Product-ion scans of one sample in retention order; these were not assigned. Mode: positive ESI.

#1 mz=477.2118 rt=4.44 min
93.0734, 13
132.0806, 12
155.0831, 14
163.1234, 11
171.0861, 11
175.1109, 16
219.0555, 12
221.1080, 12
249.1122, 13
256.1037, 11
271.0031, 13
280.1216, 11
298.7255, 11
314.1519, 29
315.1513, 14
347.1699, 11
475.2940, 11
477.2075, 100

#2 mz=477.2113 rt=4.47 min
97.0659, 15
102.0337, 15
117.0700, 14
132.0533, 18
138.0591, 15
165.1175, 24
179.1161, 18
211.0484, 15
221.0874, 15
223.0840, 15
223.1523, 15
245.0411, 14
249.0496, 14
251.1779, 24
289.9918, 14
311.1168, 15
314.1515, 30
477.2071, 100

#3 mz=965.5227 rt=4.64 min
146.0950, 8
300.1668, 13
389.1837, 12
390.1852, 12
406.2091, 100
407.2131, 17
408.2076, 13
447.2424, 20
449.2572, 8
497.0453, 9
560.3187, 13
661.2568, 9
666.3578, 9
782.0636, 12
861.5509, 9
915.7587, 9
932.4729, 9
965.5171, 47

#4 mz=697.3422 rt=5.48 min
171.1225, 3
176.1541, 4
200.1555, 3
207.0448, 3
209.0748, 3
241.1967, 5
259.2078, 3
260.2133, 7
337.1084, 3
339.0218, 3
342.2025, 3
361.1996, 3
378.2204, 3
380.1906, 3
399.4276, 3
535.2917, 6
695.3243, 5
697.3405, 100

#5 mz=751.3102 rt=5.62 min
156.0326, 7
157.1021, 7
175.1004, 6
209.1207, 6
309.1562, 6
337.1123, 6
338.1111, 6
357.1668, 6
359.1908, 8
377.1954, 9
395.2908, 6
417.1152, 6
429.2227, 8
437.1940, 100
438.2008, 24
439.1969, 10
453.1654, 9
532.7041, 6

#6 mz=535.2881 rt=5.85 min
104.1102, 11
105.0698, 9
121.1018, 8
125.0957, 8
132.1019, 9
163.1107, 10
171.1194, 9
175.1432, 8
186.0942, 12
215.1075, 10
231.1750, 8
263.1627, 8
332.1395, 8
344.0213, 9
345.1655, 9
353.2107, 9
364.1998, 8
535.2883, 100

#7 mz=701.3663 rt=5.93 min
241.1545, 14
263.2338, 15
311.1622, 12
337.1013, 23
339.2159, 11
343.1841, 12
365.0995, 15
365.1426, 13
369.2003, 13
381.2106, 17
383.2177, 28
387.2162, 22
389.2328, 16
415.2498, 13
431.2390, 14
491.2567, 12
539.3086, 16
701.3725, 100

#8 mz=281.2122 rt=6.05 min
82.9913, 78
84.0777, 88
97.0803, 100
105.0678, 44
107.0782, 59
125.1135, 54
130.0733, 63
133.0808, 49
133.1037, 64
134.0641, 51
135.0902, 56
139.1285, 77
148.1203, 71
188.0763, 45
199.0153, 43
201.0423, 47
202.0526, 56
237.0052, 69

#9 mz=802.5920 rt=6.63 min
90.9777, 13
97.8665, 14
104.1077, 34
195.0948, 15
395.2314, 15
397.2301, 30
398.2555, 17
407.1918, 14
424.2539, 14
429.2255, 20
441.2569, 19
445.2683, 48
451.2855, 14
455.2881, 16
461.2727, 13
497.2356, 14
504.3441, 100
505.3494, 53

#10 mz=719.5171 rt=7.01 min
149.0629, 11
239.1736, 12
246.1811, 12
291.2046, 12
325.1741, 20
329.1520, 13
338.1293, 12
355.2241, 20
356.2320, 13
371.2211, 21
371.2572, 100
372.2632, 21
373.2425, 18
374.2297, 13
397.2417, 14
401.2690, 13
403.2784, 13
413.2598, 22

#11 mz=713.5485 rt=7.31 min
167.1082, 5
189.1613, 5
257.0751, 5
268.1004, 5
336.1332, 5
337.1075, 33
338.1135, 7
356.2236, 7
357.2409, 20
358.2437, 6
375.2513, 6
376.3211, 7
379.2188, 5
380.2179, 5
381.2414, 100
382.2433, 30
389.2088, 5
397.2715, 8

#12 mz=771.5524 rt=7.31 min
186.1080, 8
205.8796, 8
254.1354, 7
287.1655, 9
289.8159, 7
338.1992, 9
344.6820, 7
376.2556, 8
379.2651, 8
395.2532, 23
396.8380, 8
397.2714, 100
398.2732, 16
413.2397, 11
419.2622, 9
420.2597, 8
533.3931, 8
769.3639, 7

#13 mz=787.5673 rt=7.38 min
105.1148, 13
147.1206, 10
181.1197, 10
231.0968, 11
247.1648, 12
275.1175, 9
357.2471, 11
393.2546, 9
417.2601, 16
443.3144, 10
473.3017, 19
510.3785, 10
532.3758, 100
532.4341, 16
533.3758, 55
534.3760, 10
590.3267, 12
595.0786, 9

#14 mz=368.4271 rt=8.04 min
97.0640, 12
103.0563, 15
105.0740, 13
117.0760, 11
131.0820, 13
143.0904, 12
145.0760, 11
145.0999, 13
147.1182, 13
157.1048, 13
161.1417, 12
178.1359, 12
197.1327, 11
199.1433, 14
303.0600, 12
324.3232, 15
366.1337, 11
368.4254, 100

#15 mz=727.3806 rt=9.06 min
136.0576, 16
184.0147, 16
207.0618, 14
225.0207, 13
311.9093, 19
337.1052, 100
337.1575, 15
338.1086, 29
353.1807, 16
360.7557, 14
363.2102, 18
379.3149, 14
403.1066, 13
426.1475, 13
533.3831, 13
572.2863, 14
653.3976, 13
725.4574, 16

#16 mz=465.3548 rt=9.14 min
105.0759, 87
137.1287, 82
162.0842, 71
177.1026, 66
182.9648, 75
184.8842, 64
223.0750, 58
242.2825, 100
249.0025, 81
307.1360, 78
308.3425, 62
342.3129, 81
367.6869, 73
423.3335, 70
424.2255, 84
429.2846, 73
451.3186, 86
463.3443, 81

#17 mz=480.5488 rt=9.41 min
104.1062, 12
105.0739, 14
107.0864, 10
118.0673, 12
119.0890, 11
125.0602, 11
134.9793, 10
138.0660, 10
168.0730, 10
178.9537, 10
184.8895, 17
242.8471, 12
337.1024, 18
393.2935, 11
441.2946, 10
442.3224, 12
465.2587, 10
480.5512, 100

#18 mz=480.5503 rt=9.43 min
109.1038, 11
111.1226, 11
125.0046, 12
131.0841, 10
145.0686, 12
163.0701, 9
167.1465, 11
184.8884, 12
221.1227, 11
222.9769, 10
228.2699, 9
233.0254, 10
256.3051, 11
307.1393, 12
337.1093, 12
337.1541, 10
380.9622, 10
480.5480, 100

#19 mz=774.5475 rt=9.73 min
144.0766, 10
184.8867, 10
216.9304, 9
230.0369, 10
243.2362, 10
245.1590, 12
249.1308, 9
255.1341, 8
258.2456, 9
304.9726, 10
334.1784, 9
360.1443, 9
446.7310, 9
455.2497, 9
567.4697, 10
645.5606, 10
649.6783, 10
774.5471, 100

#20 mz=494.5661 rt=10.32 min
89.0675, 12
106.9653, 10
116.0525, 11
132.9894, 12
147.0100, 14
162.9977, 11
187.1185, 10
201.1105, 12
233.0216, 10
239.1590, 11
242.2829, 12
242.8528, 12
251.0839, 12
290.8765, 11
298.9840, 11
361.2252, 14
478.4901, 11
494.5676, 100

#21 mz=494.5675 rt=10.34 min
132.0923, 11
132.9916, 12
135.0050, 22
179.1084, 11
181.0905, 11
198.8896, 12
211.0487, 16
214.2546, 12
218.9382, 11
229.0016, 12
231.9529, 15
249.0845, 15
252.8760, 12
265.0887, 15
271.3260, 14
308.1057, 12
329.1763, 15
494.5631, 100

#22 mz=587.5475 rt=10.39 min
110.1066, 15
135.0834, 14
148.9369, 15
166.0870, 15
173.1333, 12
175.1505, 14
196.8641, 13
206.8921, 21
213.1066, 15
216.9251, 16
229.2119, 16
231.2176, 13
285.1916, 15
296.2127, 14
316.9750, 14
429.3370, 17
519.4374, 14
587.5517, 100

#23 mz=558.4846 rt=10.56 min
80.9468, 7
85.0996, 6
111.1162, 7
115.0776, 8
147.0263, 8
155.0878, 6
168.0290, 6
193.0814, 7
211.0885, 6
272.1083, 7
279.0079, 7
361.1408, 7
391.3325, 6
420.2792, 6
499.2408, 6
539.3168, 7
555.2810, 6
558.4843, 100

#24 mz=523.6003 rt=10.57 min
106.9526, 9
115.8722, 12
124.0883, 10
140.9066, 9
158.9624, 8
206.8901, 8
209.0745, 8
233.0525, 9
254.0874, 8
258.8432, 10
267.1665, 8
298.3474, 12
337.2012, 12
364.7004, 8
426.1515, 9
458.9513, 9
521.3138, 10
523.5997, 100

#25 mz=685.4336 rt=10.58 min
104.0230, 20
117.0939, 19
128.9534, 19
135.0069, 19
157.1219, 22
164.0779, 22
167.0975, 20
213.1585, 21
254.8262, 22
309.1349, 19
398.2363, 20
467.3058, 22
553.3295, 19
558.4843, 65
559.4843, 44
624.4976, 19
683.5120, 19
685.4352, 100

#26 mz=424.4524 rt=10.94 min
103.0623, 17
107.9686, 15
119.8799, 19
133.0831, 16
135.1203, 35
150.0304, 16
187.1860, 15
190.0498, 22
199.2005, 15
200.1989, 14
216.9277, 14
228.2318, 27
256.8366, 15
295.2007, 13
305.1360, 14
314.1251, 17
389.3810, 17
424.4519, 100

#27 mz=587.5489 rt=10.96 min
73.0328, 15
80.9488, 12
87.9771, 12
89.0618, 18
145.9369, 12
195.1036, 15
234.1013, 12
239.1049, 15
241.8531, 13
248.9966, 12
271.1165, 13
296.8634, 12
299.1522, 15
313.1787, 16
543.3838, 13
584.8674, 12
585.4859, 12
587.5479, 100

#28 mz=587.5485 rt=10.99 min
90.9779, 13
107.9679, 11
135.0004, 12
147.0181, 18
162.0996, 13
168.0439, 12
172.1201, 13
175.0981, 13
218.9206, 13
271.0641, 13
271.9747, 12
283.2615, 21
289.8973, 16
337.9509, 12
415.1979, 14
426.3250, 14
585.4899, 13
587.5500, 100

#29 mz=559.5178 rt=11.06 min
135.9998, 17
164.9949, 16
172.0600, 20
175.0122, 16
181.0956, 19
188.0220, 17
216.9337, 16
218.9174, 18
223.0217, 19
233.0620, 17
245.1065, 18
249.1576, 16
250.8598, 16
328.2353, 17
366.2097, 16
415.1975, 17
474.2116, 19
559.5146, 100

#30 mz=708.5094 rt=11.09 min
158.9611, 15
206.9044, 15
209.0774, 15
276.0342, 15
439.2129, 18
449.2469, 15
493.7573, 16
495.2679, 42
497.2802, 17
551.3306, 66
552.3286, 33
553.3301, 16
607.3849, 100
608.3962, 33
609.3925, 29
663.4531, 79
664.4532, 44
664.5803, 16

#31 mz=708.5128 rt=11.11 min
158.9691, 11
203.1055, 9
215.0992, 9
229.9139, 10
247.0620, 11
310.8473, 11
322.8095, 11
337.1110, 12
439.2065, 24
495.2651, 59
496.2709, 39
551.3295, 57
552.3318, 30
553.3376, 13
607.3940, 100
608.3896, 37
663.4556, 50
664.4555, 27

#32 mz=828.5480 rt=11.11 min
104.0111, 6
104.0415, 6
124.0886, 20
148.0906, 7
163.1001, 17
164.0831, 7
164.1186, 7
165.1159, 40
166.0991, 100
167.1146, 8
168.0785, 7
168.1131, 9
176.0701, 7
233.0259, 8
269.9722, 7
289.8060, 6
326.9261, 6
563.2177, 7

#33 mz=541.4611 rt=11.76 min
132.9873, 8
137.0594, 10
151.0749, 8
208.8974, 8
213.0348, 8
218.9299, 8
233.0324, 9
233.9102, 9
246.9969, 9
265.0246, 8
282.2910, 10
288.9477, 10
311.2932, 8
321.0910, 9
341.2118, 8
409.2339, 9
539.3842, 8
541.4614, 100

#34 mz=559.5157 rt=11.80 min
71.9714, 21
80.9469, 17
90.9759, 20
104.0069, 21
147.0120, 18
162.9981, 20
163.1132, 18
174.0157, 36
190.0258, 19
206.8960, 19
216.9259, 32
226.9503, 31
299.0072, 17
299.0622, 22
299.9738, 21
311.8975, 19
375.0954, 21
559.5167, 100

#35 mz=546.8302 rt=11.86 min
92.8628, 44
138.1317, 42
144.0317, 47
159.0443, 43
167.0415, 55
190.0239, 87
216.9275, 100
226.9562, 74
227.1973, 46
230.0255, 53
233.0304, 43
277.0929, 45
304.9943, 45
317.2076, 51
337.1024, 66
346.2379, 43
372.2068, 45
472.5687, 52

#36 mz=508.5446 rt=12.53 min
90.9189, 8
111.0868, 11
138.9127, 10
140.9065, 9
156.1417, 9
157.0272, 9
162.9937, 10
172.1665, 10
226.9539, 17
227.0288, 9
256.2675, 19
257.2619, 11
268.3081, 9
337.1033, 9
353.1580, 10
359.0434, 9
392.1743, 10
508.5431, 100

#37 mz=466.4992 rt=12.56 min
88.0795, 16
107.0865, 14
135.0049, 13
152.9616, 15
155.0213, 16
180.1418, 14
184.8897, 13
206.8962, 14
224.0291, 14
233.0802, 12
240.2664, 13
270.2828, 20
292.9749, 13
303.0876, 13
307.1500, 13
347.2145, 14
364.1318, 16
466.4973, 100

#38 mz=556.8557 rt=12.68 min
94.0480, 67
116.0518, 40
175.0367, 78
181.0869, 46
187.9913, 42
195.1332, 49
216.9235, 100
221.1368, 44
233.0212, 58
251.9337, 44
254.0457, 40
254.1038, 49
291.8623, 45
298.9673, 43
303.0034, 56
312.1473, 45
353.0566, 56
355.1551, 40

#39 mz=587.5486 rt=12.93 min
82.9461, 13
90.9760, 13
104.0082, 13
113.0271, 12
130.0984, 14
147.0411, 12
173.0549, 13
191.0102, 12
210.1974, 12
255.2362, 12
256.8326, 13
285.8432, 12
298.1111, 12
327.0012, 14
339.0441, 12
348.2488, 12
439.2763, 12
587.5490, 100

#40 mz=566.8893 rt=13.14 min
90.9768, 11
132.9936, 8
147.0119, 9
149.0944, 7
158.9652, 32
203.1758, 8
216.9217, 7
218.9112, 8
226.9521, 100
227.9602, 8
233.0890, 7
244.9226, 8
250.1642, 8
261.0933, 9
281.2938, 12
282.2714, 8
288.0854, 9
307.1810, 7

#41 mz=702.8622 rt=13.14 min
90.9739, 11
96.9209, 10
133.0876, 9
158.9645, 10
162.9964, 18
216.9289, 16
226.9521, 100
226.9882, 10
248.8862, 12
294.9415, 13
354.8862, 11
362.9278, 12
384.8635, 10
417.2286, 10
436.8460, 10
442.8826, 10
453.2206, 9
684.0789, 10

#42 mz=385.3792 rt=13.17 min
121.0296, 12
131.0750, 13
151.9379, 8
152.0874, 8
155.1053, 8
172.1015, 10
200.1160, 14
221.1374, 12
226.2150, 8
242.0442, 8
267.2705, 11
287.1213, 10
302.1501, 12
324.3284, 100
324.8906, 10
325.3277, 52
326.3218, 13
345.1910, 10

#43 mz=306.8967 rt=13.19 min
63.9613, 16
96.9622, 13
124.0894, 18
138.9997, 12
150.0282, 12
157.1023, 13
165.1139, 29
166.0977, 19
190.1050, 12
207.1263, 100
222.2061, 15
247.0180, 12
249.1366, 52
250.1422, 15
258.8579, 14
258.8822, 12
268.0874, 13
271.0803, 13

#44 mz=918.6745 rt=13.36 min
135.9512, 92
169.0383, 71
217.0538, 80
337.0970, 82
339.0990, 98
393.3098, 77
399.9247, 85
464.9120, 74
486.9225, 89
517.4822, 74
522.0094, 82
550.7711, 77
593.8813, 79
625.6617, 100
628.7332, 79
649.7048, 88
782.5645, 82
889.4355, 73

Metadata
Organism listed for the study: Porites
Instrument: maXis
Study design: Metabolomics of coral and algal interface samples, with Porites coral listed as the organism. Blanks and pooled QC runs are included.
Method: maXis QTOF
Data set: Coral Interface Metabolomics
